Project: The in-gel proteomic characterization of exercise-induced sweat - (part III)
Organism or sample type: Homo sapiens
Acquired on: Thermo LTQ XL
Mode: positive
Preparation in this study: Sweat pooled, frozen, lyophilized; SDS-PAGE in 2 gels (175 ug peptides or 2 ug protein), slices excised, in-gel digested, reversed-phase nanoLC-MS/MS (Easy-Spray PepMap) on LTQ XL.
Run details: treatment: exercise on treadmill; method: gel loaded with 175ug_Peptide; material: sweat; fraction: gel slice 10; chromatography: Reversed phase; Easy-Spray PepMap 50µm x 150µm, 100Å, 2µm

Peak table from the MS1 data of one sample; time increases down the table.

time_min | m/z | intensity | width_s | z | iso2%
8.64 | 559.811 | 7.3e3 | 53 | 1 | -
8.64 | 430.854 | 6.4e3 | 53 | - | -
8.64 | 405.832 | 3.8e3 | 53 | - | -
8.64 | 435.908 | 3.8e3 | 53 | - | -
8.64 | 429.793 | 3.5e3 | 26 | - | -
8.64 | 566.829 | 3.5e3 | 72 | - | -
8.64 | 413.926 | 3.1e3 | 43 | - | -
8.64 | 689.770 | 3.0e3 | 53 | - | -
8.64 | 570.820 | 2.2e3 | 62 | - | -
8.64 | 571.805 | 2.1e3 | 43 | - | -
8.64 | 454.834 | 2.0e3 | 62 | - | -
8.64 | 458.820 | 1.9e3 | 34 | - | -
8.64 | 436.871 | 1.7e3 | 62 | - | -
8.64 | 489.803 | 1.6e3 | 43 | - | -
8.64 | 541.806 | 1.6e3 | 62 | - | -
8.64 | 586.793 | 1.6e3 | 53 | - | -
8.64 | 565.866 | 1.5e3 | 34 | - | -
8.64 | 436.810 | 1.4e3 | 25 | - | -
8.64 | 695.787 | 1.4e3 | 62 | - | -
8.64 | 430.952 | 1.4e3 | 53 | - | -
8.64 | 442.848 | 1.4e3 | 62 | - | -
8.64 | 705.743 | 1.3e3 | 35 | - | -
8.64 | 584.791 | 1.1e3 | 204 | - | -
8.64 | 387.865 | 9.9e2 | 72 | - | -
8.64 | 394.883 | 9.1e2 | 43 | - | -
8.64 | 441.847 | 7.1e2 | 37 | - | -
8.64 | 441.864 | 7.0e2 | 81 | - | -
8.64 | 590.808 | 6.7e2 | 72 | - | -
8.64 | 832.763 | 6.5e2 | 91 | - | -
8.64 | 579.798 | 5.6e2 | 35 | - | -
8.64 | 466.826 | 5.1e2 | 166 | - | -
8.64 | 587.778 | 4.1e2 | 26 | - | -
8.71 | 702.804 | 1.5e3 | 53 | - | -
8.71 | 486.802 | 1.5e3 | 25 | - | -
8.71 | 671.764 | 1.5e3 | 81 | - | -
8.71 | 825.746 | 1.3e3 | 43 | - | -
8.71 | 427.814 | 1.2e3 | 53 | - | -
8.71 | 582.802 | 1.2e3 | 91 | - | -
8.71 | 744.726 | 9.9e2 | 72 | - | -
8.71 | 563.789 | 9.4e2 | 62 | - | -
8.71 | 576.785 | 7.1e2 | 91 | - | -
8.71 | 463.829 | 5.9e2 | 52 | - | -
8.84 | 473.843 | 5.3e2 | 73 | - | -
8.98 | 600.865 | 8.1e2 | 135 | - | -
8.98 | 542.852 | 7.1e2 | 81 | - | -
9.13 | 375.880 | 1.5e3 | 186 | - | -
9.13 | 802.785 | 5.7e2 | 115 | - | -
9.13 | 377.934 | 5.6e2 | 38 | - | -
9.13 | 562.899 | 4.6e2 | 74 | - | -
9.13 | 363.861 | 4.6e2 | 73 | - | -
9.29 | 434.906 | 6.3e3 | 208 | - | -
9.29 | 741.847 | 6.2e2 | 141 | - | -
9.29 | 605.872 | 6.0e2 | 112 | - | -
9.29 | 484.830 | 5.9e2 | 118 | - | -
9.45 | 868.729 | 1.3e3 | 177 | - | -
9.45 | 635.837 | 7.7e2 | 123 | - | -
9.45 | 458.876 | 7.1e2 | 85 | - | -
9.45 | 389.859 | 5.9e2 | 114 | - | -
9.45 | 710.823 | 4.0e2 | 48 | - | -
9.61 | 548.899 | 1.4e3 | 169 | - | -
9.61 | 505.105 | 6.6e2 | 176 | - | -
9.61 | 770.798 | 4.3e2 | 75 | - | -
9.61 | 835.760 | 4.1e2 | 66 | - | -
9.77 | 570.881 | 8.2e2 | 123 | - | -
9.77 | 536.851 | 5.1e2 | 122 | - | -
9.77 | 527.840 | 4.5e2 | 75 | - | -
9.93 | 529.832 | 9.0e2 | 142 | - | -
9.93 | 357.073 | 8.5e2 | 104 | - | -
9.93 | 551.859 | 7.0e2 | 133 | - | -
9.93 | 415.865 | 6.4e2 | 104 | - | -
9.93 | 582.857 | 5.9e2 | 149 | - | -
9.93 | 873.773 | 5.6e2 | 75 | - | -
9.93 | 397.880 | 5.2e2 | 133 | - | -
9.93 | 376.860 | 4.6e2 | 66 | - | -
9.93 | 361.032 | 4.3e2 | 99 | - | -
10.07 | 612.841 | 1.2e3 | 142 | - | -
10.07 | 749.781 | 1.1e3 | 104 | - | -
10.07 | 513.813 | 1.1e3 | 158 | - | -
10.07 | 446.887 | 8.3e2 | 211 | - | -
10.07 | 354.078 | 7.1e2 | 185 | - | -
10.07 | 500.873 | 5.7e2 | 102 | - | -
10.07 | 441.298 | 5.1e2 | 85 | - | -
10.07 | 570.859 | 4.0e2 | 85 | - | -
10.07 | 713.876 | 3.6e2 | 76 | - | -
10.23 | 711.771 | 2.0e3 | 170 | - | -
10.23 | 633.793 | 1.3e3 | 104 | - | -
10.23 | 594.808 | 1.2e3 | 151 | - | -
10.23 | 611.811 | 9.2e2 | 113 | - | -
10.23 | 530.894 | 8.5e2 | 141 | - | -
10.23 | 395.849 | 5.3e2 | 122 | - | -
10.23 | 778.786 | 4.9e2 | 75 | - | -
10.23 | 496.930 | 4.5e2 | 56 | - | -
10.39 | 457.872 | 6.4e3 | 195 | - | -
10.39 | 464.872 | 3.4e3 | 187 | - | -
10.39 | 750.764 | 1.3e3 | 150 | 1 | -
10.39 | 429.951 | 9.7e2 | 161 | - | -
10.39 | 623.793 | 9.3e2 | 233 | - | -
10.39 | 585.798 | 7.3e2 | 176 | - | -
10.39 | 360.865 | 7.2e2 | 162 | - | -
10.39 | 436.968 | 6.4e2 | 201 | - | -
10.39 | 621.805 | 6.2e2 | 112 | - | -
10.39 | 647.793 | 6.2e2 | 149 | - | -
10.39 | 678.809 | 6.2e2 | 95 | - | -
10.39 | 856.802 | 6.2e2 | 122 | - | -
10.39 | 921.739 | 5.5e2 | 95 | - | -
10.39 | 441.864 | 5.4e2 | 38 | - | -
10.39 | 414.906 | 5.3e2 | 95 | - | -
10.39 | 475.859 | 4.7e2 | 114 | - | -
10.39 | 760.763 | 3.6e2 | 56 | - | -
10.55 | 411.946 | 2.3e3 | 172 | - | -
10.55 | 390.872 | 9.5e2 | 159 | - | -
10.55 | 445.121 | 7.1e2 | 185 | - | -
10.55 | 460.952 | 6.7e2 | 67 | - | -
10.55 | 398.891 | 6.0e2 | 131 | - | -
10.55 | 732.821 | 5.5e2 | 104 | - | -
10.71 | 448.878 | 6.9e3 | 204 | - | -
10.71 | 619.822 | 3.0e3 | 181 | - | -
10.71 | 507.820 | 2.8e3 | 160 | - | -
10.71 | 843.768 | 1.7e3 | 142 | - | -
10.71 | 707.794 | 8.9e2 | 114 | - | -
10.71 | 571.890 | 6.8e2 | 85 | - | -
10.71 | 394.920 | 6.7e2 | 114 | - | -
10.71 | 413.875 | 6.6e2 | 95 | - | -
10.71 | 550.962 | 5.9e2 | 123 | - | -
10.71 | 751.696 | 5.8e2 | 48 | - | -
10.71 | 492.862 | 5.5e2 | 104 | - | -
10.71 | 539.799 | 5.3e2 | 58 | - | -
10.87 | 606.772 | 3.7e3 | 179 | - | -
10.87 | 602.795 | 2.5e3 | 161 | - | -
10.87 | 530.836 | 1.7e3 | 177 | - | -
10.87 | 368.875 | 1.5e3 | 151 | - | -
10.87 | 785.763 | 1.3e3 | 142 | - | -
10.87 | 412.872 | 1.1e3 | 141 | - | -
10.87 | 719.865 | 1.0e3 | 141 | - | -
10.87 | 495.808 | 9.7e2 | 85 | - | -
10.87 | 636.848 | 8.5e2 | 131 | - | -
10.87 | 514.844 | 8.4e2 | 214 | - | -
10.87 | 529.803 | 6.4e2 | 113 | - | -
10.87 | 488.807 | 5.8e2 | 57 | - | -
10.87 | 747.832 | 5.6e2 | 48 | - | -
11.03 | 625.785 | 6.1e3 | 233 | - | -
11.03 | 738.770 | 5.4e3 | 222 | - | -
11.03 | 399.875 | 3.7e3 | 178 | - | -
11.03 | 506.836 | 3.2e3 | 205 | - | -
11.03 | 649.788 | 2.5e3 | 170 | - | -
11.03 | 782.779 | 1.4e3 | 123 | - | -
11.03 | 611.835 | 1.3e3 | 161 | - | -
11.03 | 452.863 | 1.2e3 | 133 | - | -
11.03 | 465.842 | 1.1e3 | 104 | - | -
11.03 | 724.823 | 1.0e3 | 151 | - | -
11.03 | 469.890 | 9.2e2 | 104 | - | -
11.03 | 456.847 | 7.8e2 | 214 | - | -
11.03 | 366.885 | 7.3e2 | 150 | - | -
11.03 | 872.704 | 6.9e2 | 94 | - | -
11.03 | 533.870 | 6.7e2 | 230 | - | -
11.03 | 455.877 | 6.1e2 | 141 | - | -
11.03 | 369.860 | 5.0e2 | 150 | - | -
11.19 | 487.824 | 3.3e3 | 186 | - | -
11.19 | 769.768 | 1.1e3 | 142 | - | -
11.19 | 759.764 | 9.5e2 | 85 | - | -
11.19 | 788.742 | 8.6e2 | 132 | - | -
11.19 | 489.930 | 8.1e2 | 67 | - | -
11.19 | 398.897 | 6.7e2 | 123 | - | -
11.19 | 799.787 | 6.6e2 | 86 | - | -
11.19 | 385.914 | 6.4e2 | 168 | - | -
11.34 | 416.902 | 6.0e3 | 208 | - | -
11.34 | 483.847 | 1.2e3 | 177 | - | -
11.50 | 573.842 | 2.9e3 | 149 | - | -
11.50 | 595.862 | 2.2e3 | 186 | - | -
11.50 | 533.855 | 1.8e3 | 75 | - | -
11.50 | 683.818 | 1.7e3 | 38 | - | -
11.50 | 603.804 | 1.6e3 | 151 | - | -
11.50 | 457.896 | 1.4e3 | 169 | - | -
11.50 | 438.875 | 1.0e3 | 181 | - | -
11.50 | 444.866 | 9.9e2 | 47 | - | -
11.50 | 586.858 | 9.7e2 | 57 | - | -
11.65 | 557.832 | 9.4e3 | 176 | - | -
11.65 | 689.830 | 5.3e3 | 205 | - | -
11.65 | 665.808 | 4.3e3 | 150 | - | -
11.65 | 605.841 | 3.2e3 | 186 | - | -
11.65 | 891.717 | 3.0e3 | 75 | - | -
11.65 | 496.881 | 2.9e3 | 74 | - | -
11.65 | 587.830 | 2.7e3 | 199 | - | -
11.65 | 574.851 | 1.8e3 | 37 | - | -
11.65 | 451.861 | 1.7e3 | 170 | - | -
11.81 | 723.805 | 6.4e3 | 241 | - | -
11.81 | 801.782 | 5.8e3 | 116 | - | -
11.81 | 859.781 | 5.6e3 | 120 | - | -
11.81 | 590.868 | 3.9e3 | 222 | - | -
11.81 | 687.790 | 3.8e3 | 37 | - | -
11.81 | 874.745 | 3.3e3 | 122 | - | -
11.81 | 720.825 | 2.8e3 | 74 | - | -
11.81 | 555.916 | 2.5e3 | 64 | - | -
11.81 | 446.868 | 2.5e3 | 103 | - | -
11.81 | 730.784 | 1.8e3 | 169 | - | -
11.96 | 588.838 | 7.3e3 | 256 | - | -
11.96 | 587.854 | 7.1e3 | 97 | - | -
11.96 | 897.734 | 5.9e3 | 36 | - | -
11.96 | 570.827 | 5.8e3 | 108 | - | -
11.96 | 441.924 | 5.7e3 | 72 | - | -
11.96 | 569.825 | 5.4e3 | 156 | - | -
11.96 | 360.915 | 4.4e3 | 70 | - | -
11.96 | 1017.739 | 3.8e3 | 36 | - | -
11.96 | 591.807 | 3.3e3 | 55 | - | -
11.96 | 671.825 | 3.2e3 | 103 | - | -
11.96 | 772.769 | 3.0e3 | 113 | - | -
11.96 | 613.833 | 2.6e3 | 65 | - | -
11.96 | 503.857 | 2.5e3 | 45 | - | -
11.96 | 592.820 | 2.1e3 | 36 | - | -
12.11 | 709.816 | 7.7e3 | 74 | - | -
12.11 | 454.901 | 6.4e3 | 88 | - | -
12.11 | 580.864 | 5.6e3 | 52 | - | -
12.11 | 763.797 | 4.8e3 | 101 | - | -
12.11 | 627.823 | 4.4e3 | 216 | - | -
12.11 | 825.806 | 4.3e3 | 83 | - | -
12.11 | 862.765 | 4.2e3 | 27 | - | -
12.11 | 745.786 | 4.0e3 | 45 | - | -
12.11 | 781.764 | 3.5e3 | 63 | - | -
12.11 | 581.891 | 3.3e3 | 205 | - | -
12.11 | 425.959 | 3.1e3 | 54 | - | -
12.11 | 461.849 | 3.0e3 | 55 | - | -
12.11 | 975.745 | 2.7e3 | 45 | - | -
12.25 | 600.864 | 8.1e3 | 95 | - | -
12.25 | 442.907 | 7.6e3 | 122 | - | -
12.25 | 881.761 | 5.7e3 | 44 | - | -
12.25 | 838.797 | 5.3e3 | 36 | - | -
12.25 | 847.795 | 4.9e3 | 45 | - | -
12.25 | 969.800 | 4.7e3 | 64 | - | -
12.25 | 872.777 | 3.9e3 | 36 | - | -
12.25 | 523.824 | 3.1e3 | 36 | - | -
12.40 | 674.852 | 9.1e3 | 84 | - | -
12.40 | 660.876 | 8.5e3 | 137 | - | -
12.40 | 586.875 | 8.3e3 | 112 | - | -
12.40 | 700.824 | 7.8e3 | 106 | - | -
12.40 | 718.836 | 6.7e3 | 115 | - | -
12.40 | 870.820 | 6.0e3 | 87 | - | -
12.40 | 845.790 | 5.2e3 | 122 | - | -
12.40 | 842.817 | 4.5e3 | 59 | - | -
12.40 | 604.842 | 4.4e3 | 45 | - | -
12.40 | 816.834 | 4.1e3 | 44 | - | -
12.40 | 570.866 | 3.9e3 | 43 | - | -
12.55 | 1250.704 | 8.9e3 | 113 | - | -
12.55 | 750.784 | 8.4e3 | 78 | - | -
12.55 | 1086.769 | 8.3e3 | 50 | - | -
12.55 | 852.808 | 7.4e3 | 128 | - | -
12.55 | 578.882 | 7.4e3 | 128 | - | -
12.55 | 1080.749 | 7.1e3 | 42 | - | -
12.55 | 466.872 | 6.9e3 | 101 | - | -
12.55 | 906.753 | 6.8e3 | 50 | - | -
12.55 | 796.850 | 6.8e3 | 82 | - | -
12.55 | 839.784 | 6.6e3 | 94 | - | -
12.55 | 470.885 | 5.9e3 | 55 | - | -
12.55 | 638.862 | 5.8e3 | 68 | - | -
12.55 | 1232.734 | 5.7e3 | 55 | - | -
12.55 | 736.788 | 5.2e3 | 51 | - | -
12.55 | 624.848 | 5.1e3 | 76 | - | -
12.55 | 862.827 | 5.1e3 | 59 | - | -
12.55 | 1076.762 | 5.0e3 | 51 | - | -
12.55 | 820.784 | 4.6e3 | 51 | - | -
12.55 | 468.911 | 4.2e3 | 61 | - | -
12.55 | 844.777 | 4.1e3 | 55 | - | -
12.55 | 436.891 | 3.7e3 | 91 | - | -
12.55 | 693.806 | 3.5e3 | 120 | - | -
12.55 | 596.844 | 3.4e3 | 64 | - | -
12.55 | 486.877 | 3.3e3 | 55 | - | -
12.67 | 974.814 | 8.5e3 | 103 | - | -
12.67 | 582.860 | 7.6e3 | 68 | - | -
12.67 | 764.761 | 7.4e3 | 70 | - | -
12.67 | 1118.746 | 6.1e3 | 33 | - | -
12.67 | 602.846 | 5.7e3 | 77 | - | -
12.67 | 464.889 | 5.4e3 | 72 | - | -
12.67 | 956.761 | 5.2e3 | 73 | - | -
12.67 | 810.828 | 5.2e3 | 68 | - | -
12.67 | 572.847 | 5.1e3 | 75 | - | -
12.67 | 494.870 | 4.9e3 | 85 | - | -
12.67 | 977.756 | 4.9e3 | 42 | - | -
12.67 | 408.919 | 4.7e3 | 82 | - | -
12.73 | 1364.689 | 7.8e3 | 67 | - | -
12.73 | 720.811 | 7.8e3 | 94 | - | -
12.73 | 575.847 | 7.7e3 | 88 | - | -
12.73 | 830.781 | 7.7e3 | 70 | - | -
12.73 | 680.870 | 7.1e3 | 151 | - | -
12.73 | 425.900 | 5.2e3 | 125 | - | -
12.73 | 713.792 | 5.1e3 | 82 | - | -
12.73 | 1027.691 | 5.1e3 | 96 | - | -
12.73 | 980.789 | 4.7e3 | 59 | - | -
12.73 | 854.810 | 4.6e3 | 68 | - | -
12.73 | 1105.716 | 4.6e3 | 28 | - | -
12.73 | 488.872 | 4.3e3 | 60 | - | -
12.73 | 1125.734 | 4.1e3 | 96 | - | -
12.73 | 1057.716 | 3.7e3 | 77 | - | -
12.81 | 1014.722 | 8.9e3 | 83 | - | -
12.81 | 875.743 | 8.1e3 | 32 | - | -
12.81 | 1166.670 | 8.1e3 | 70 | - | -
12.81 | 556.888 | 7.2e3 | 70 | - | -
12.81 | 410.913 | 7.1e3 | 87 | - | -
12.81 | 950.792 | 7.1e3 | 75 | - | -
12.81 | 568.870 | 6.5e3 | 110 | - | -
12.81 | 725.867 | 6.4e3 | 68 | - | -
12.81 | 682.856 | 6.1e3 | 26 | - | -
12.81 | 1284.676 | 5.7e3 | 70 | - | -
12.81 | 1216.730 | 5.4e3 | 50 | - | -
12.81 | 791.781 | 5.3e3 | 73 | - | -
12.81 | 574.842 | 5.3e3 | 41 | - | -
12.81 | 902.734 | 4.9e3 | 59 | - | -
12.81 | 705.804 | 4.3e3 | 79 | - | -
12.81 | 856.787 | 4.2e3 | 60 | - | -
12.81 | 546.892 | 3.4e3 | 77 | - | -
12.86 | 770.778 | 9.0e3 | 107 | - | -
12.86 | 1244.687 | 8.0e3 | 69 | - | -
12.86 | 567.833 | 7.6e3 | 130 | - | -
12.86 | 985.824 | 7.6e3 | 88 | - | -
12.86 | 716.835 | 6.2e3 | 92 | - | -
12.86 | 594.925 | 5.3e3 | 82 | - | -
12.86 | 726.827 | 5.0e3 | 97 | - | -
12.86 | 552.937 | 4.9e3 | 42 | - | -
12.86 | 927.756 | 4.7e3 | 82 | - | -
12.86 | 952.818 | 4.6e3 | 68 | - | -
12.94 | 724.813 | 8.8e3 | 88 | - | -
12.94 | 1053.774 | 8.2e3 | 103 | - | -
12.94 | 713.874 | 7.2e3 | 88 | - | -
12.94 | 1082.776 | 6.6e3 | 76 | - | -
12.94 | 797.797 | 6.4e3 | 127 | - | -
12.94 | 849.739 | 6.0e3 | 18 | - | -
12.94 | 730.782 | 5.6e3 | 39 | - | -
12.94 | 668.830 | 4.6e3 | 34 | - | -
12.94 | 405.953 | 4.5e3 | 95 | - | -
13.02 | 1026.755 | 8.2e3 | 114 | - | -
13.02 | 988.783 | 7.8e3 | 69 | - | -
13.02 | 1370.704 | 6.4e3 | 56 | - | -
13.02 | 678.841 | 6.2e3 | 91 | - | -
13.02 | 698.828 | 6.1e3 | 140 | - | -
13.02 | 859.804 | 5.5e3 | 92 | - | -
13.02 | 1157.655 | 4.5e3 | 33 | - | -
13.02 | 812.763 | 4.4e3 | 43 | - | -
13.10 | 706.841 | 9.7e3 | 101 | - | -
13.10 | 678.786 | 6.2e3 | 131 | - | -
13.10 | 861.763 | 6.1e3 | 49 | 1 | -
13.10 | 1017.739 | 5.2e3 | 26 | - | -
13.10 | 868.780 | 5.2e3 | 112 | - | -
13.10 | 806.748 | 4.9e3 | 59 | - | -
13.12 | 823.764 | 9.5e3 | 197 | - | -
13.12 | 1041.739 | 8.1e3 | 50 | - | -
13.12 | 756.801 | 7.3e3 | 115 | - | -
13.12 | 592.819 | 7.3e3 | 46 | - | -
13.12 | 651.866 | 6.5e3 | 140 | - | -
13.12 | 1030.696 | 5.5e3 | 39 | - | -
13.12 | 1292.688 | 5.2e3 | 52 | - | -
13.17 | 1108.712 | 7.7e3 | 87 | - | -
13.17 | 959.738 | 5.4e3 | 95 | - | -
13.20 | 816.846 | 8.8e3 | 70 | - | -
13.20 | 881.761 | 5.8e3 | 130 | - | -
13.20 | 974.771 | 5.5e3 | 29 | - | -
13.20 | 972.774 | 5.4e3 | 110 | - | -
13.20 | 841.781 | 4.9e3 | 15 | - | -
13.23 | 696.787 | 6.3e3 | 20 | - | -
13.23 | 989.758 | 6.0e3 | 34 | - | -
13.23 | 1103.671 | 3.7e3 | 21 | - | -
13.25 | 484.852 | 6.7e3 | 106 | - | -
13.27 | 1120.745 | 9.5e3 | 92 | - | -
13.27 | 1134.715 | 6.2e3 | 38 | - | -
13.27 | 1063.731 | 5.8e3 | 85 | - | -
13.27 | 850.832 | 5.2e3 | 25 | - | -
13.27 | 857.744 | 5.1e3 | 28 | - | -
13.27 | 980.790 | 5.1e3 | 20 | - | -
13.27 | 859.780 | 4.9e3 | 25 | - | -
13.27 | 772.768 | 4.7e3 | 40 | - | -
13.27 | 604.842 | 4.2e3 | 42 | - | -
13.37 | 1099.696 | 7.5e3 | 40 | - | -
13.37 | 617.810 | 6.3e3 | 44 | - | -
13.53 | 1036.711 | 9.1e3 | 136 | - | -
13.53 | 602.845 | 6.2e3 | 46 | - | -
13.53 | 703.808 | 6.1e3 | 104 | - | -
13.53 | 1068.799 | 4.1e3 | 39 | - | -
13.58 | 374.903 | 5.4e3 | 84 | - | -
13.64 | 828.839 | 6.7e3 | 147 | - | -
13.64 | 846.790 | 4.6e3 | 36 | - | -
13.64 | 692.863 | 4.4e3 | 27 | - | -
13.67 | 1147.694 | 7.4e3 | 61 | - | -
13.67 | 750.785 | 6.7e3 | 28 | - | -
13.67 | 833.766 | 6.2e3 | 130 | - | -
13.67 | 405.953 | 5.2e3 | 20 | - | -
13.79 | 614.810 | 8.2e3 | 141 | - | -
13.79 | 816.844 | 7.8e3 | 33 | - | -
13.79 | 800.828 | 6.3e3 | 45 | - | -
13.79 | 835.761 | 3.4e3 | 48 | - | -
13.87 | 556.887 | 6.0e3 | 53 | - | -
13.87 | 891.717 | 4.9e3 | 44 | - | -
13.87 | 410.913 | 4.5e3 | 28 | - | -
13.92 | 787.748 | 7.3e3 | 75 | - | -
13.92 | 578.844 | 6.5e3 | 23 | - | -
13.92 | 669.784 | 6.4e3 | 35 | - | -
13.92 | 843.750 | 5.9e3 | 18 | - | -
13.92 | 542.811 | 5.0e3 | 15 | - | -
13.92 | 808.743 | 4.4e3 | 89 | - | -
13.97 | 634.803 | 8.5e3 | 148 | - | -
13.97 | 587.854 | 4.3e3 | 14 | - | -
13.99 | 569.824 | 5.3e3 | 26 | - | -
13.99 | 1027.692 | 4.8e3 | 45 | - | -
13.99 | 1172.686 | 4.3e3 | 18 | - | -
